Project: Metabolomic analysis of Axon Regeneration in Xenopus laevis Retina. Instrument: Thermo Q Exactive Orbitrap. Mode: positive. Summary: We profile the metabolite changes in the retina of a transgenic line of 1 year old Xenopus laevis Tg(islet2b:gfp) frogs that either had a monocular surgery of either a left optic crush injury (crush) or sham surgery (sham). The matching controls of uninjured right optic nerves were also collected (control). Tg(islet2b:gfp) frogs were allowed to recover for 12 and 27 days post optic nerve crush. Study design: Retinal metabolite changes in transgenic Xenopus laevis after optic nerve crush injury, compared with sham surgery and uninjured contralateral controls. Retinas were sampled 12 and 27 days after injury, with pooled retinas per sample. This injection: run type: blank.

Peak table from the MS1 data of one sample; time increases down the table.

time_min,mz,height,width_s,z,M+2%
6.37,133.0760,4.6e4,32,-,-
6.37,123.0846,3.5e4,10,-,-
6.38,114.0664,4.1e4,13,-,-
6.38,159.0997,3.6e4,11,-,-
6.40,81.0465,3.7e4,9,-,-
6.40,176.1280,2.6e4,10,-,-
6.42,349.1828,4.5e4,7,-,-
6.42,264.2166,3.5e4,12,-,-
6.42,222.1487,3.3e4,10,-,-
6.42,282.1907,3.1e4,13,-,-
6.42,131.1066,2.9e4,11,-,-
6.42,216.1956,2.6e4,8,-,-
6.44,313.1980,9.9e5,6,1,-
6.44,87.0922,4.4e5,5,-,-
6.44,155.1541,3.6e5,6,-,-
6.44,327.2502,2.1e5,6,-,-
6.44,245.1357,2.1e5,7,-,-
6.44,259.1513,2.1e5,7,-,-
6.44,341.2658,1.9e5,6,1,-
6.44,395.2242,1.0e5,9,-,-
6.44,324.2376,9.5e4,7,-,-
6.44,292.2194,8.1e4,7,-,-
6.44,322.2583,4.3e4,7,-,-
6.46,336.2739,7.9e5,6,1,-
6.46,309.2266,7.7e5,6,1,-
6.46,366.2845,4.3e5,6,-,-
6.46,315.1774,4.0e5,6,-,-
6.46,141.1133,3.6e5,8,-,-
6.46,371.2399,2.9e5,8,-,-
6.46,309.2460,2.8e5,7,-,-
6.46,289.1407,2.0e5,6,-,-
6.46,310.2219,1.9e5,12,-,-
6.46,347.1825,1.5e5,6,-,-
6.46,389.2504,1.3e5,5,-,-
6.46,351.3293,1.2e5,8,-,-
6.46,328.2325,1.0e5,6,-,-
6.46,373.2192,9.4e4,6,-,-
6.46,378.3572,9.2e4,8,-,-
6.46,338.2532,8.7e4,5,-,-
6.46,394.3159,7.7e4,6,-,-
6.46,380.3364,7.4e4,8,-,-
6.46,394.3522,7.2e4,5,-,-
6.46,408.3677,6.3e4,8,-,-
6.46,324.2740,6.3e4,5,-,-
6.46,308.2791,5.8e4,9,-,-
6.46,74.1035,5.8e4,11,-,-
6.46,225.1958,5.5e4,6,-,-
6.46,365.3449,5.4e4,10,-,-
6.46,312.2376,5.3e4,5,-,-
6.46,209.1381,4.3e4,20,-,-
6.46,89.0795,3.6e4,12,-,-
6.46,294.2635,2.9e4,9,-,-
6.46,171.1377,2.8e4,9,-,-
6.48,308.2064,2.4e4,8,-,-
6.50,83.0623,1.2e5,6,-,-
6.51,160.1330,2.3e4,7,-,-
6.53,123.0917,2.4e4,13,-,-
6.56,183.1620,3.1e4,11,-,-
6.56,551.2526,2.7e4,7,-,-
6.56,127.0866,2.6e4,17,-,-
6.56,153.1383,2.5e4,11,-,-
6.56,328.2532,2.4e4,11,-,-
6.59,72.0814,9.9e5,7,1,-
6.59,118.1421,9.3e5,7,-,-
6.59,279.0855,5.2e4,11,-,-
6.59,349.1826,3.8e4,6,-,-
6.59,125.9861,3.5e4,13,-,-
6.59,257.3027,3.4e4,7,-,-
6.59,182.1286,3.3e4,13,-,-
6.59,222.9644,3.0e4,5,-,-
6.59,495.0896,2.5e4,4,-,-
6.59,218.1077,2.4e4,12,-,-
6.59,425.2864,2.3e4,16,-,-
6.59,315.2135,2.3e4,7,-,-
6.59,511.0847,2.1e4,4,-,-
6.61,117.1366,9.3e4,7,-,-
6.61,103.1214,3.5e4,11,-,-
6.61,107.9670,2.8e4,9,-,-
6.64,83.0622,4.7e4,9,-,-
6.65,173.0782,1.6e5,9,-,-
6.65,151.0350,1.3e5,4,-,-
6.65,273.1747,2.4e4,11,-,-
6.67,81.0452,8.8e5,8,-,-
6.67,241.0492,1.7e5,9,-,-
6.67,325.1539,1.4e5,5,-,-
6.67,227.0335,1.3e5,9,-,-
6.67,309.2458,1.2e5,4,-,-
6.67,236.1852,1.1e5,9,-,-
6.67,79.9903,9.1e4,7,-,-
6.67,395.2240,8.3e4,12,-,-
6.67,243.1199,4.9e4,9,-,-
6.67,103.1252,4.5e4,6,-,-
6.69,206.0711,4.5e4,8,-,-
6.69,220.0866,2.7e4,12,-,-
6.71,117.1413,5.5e4,5,-,-
6.74,324.1506,6.0e5,12,-,-
6.74,381.2082,2.6e5,15,1,-
6.74,203.2227,4.9e4,11,-,-
6.74,279.0701,3.6e4,14,-,-
6.74,196.1805,3.0e4,6,-,-
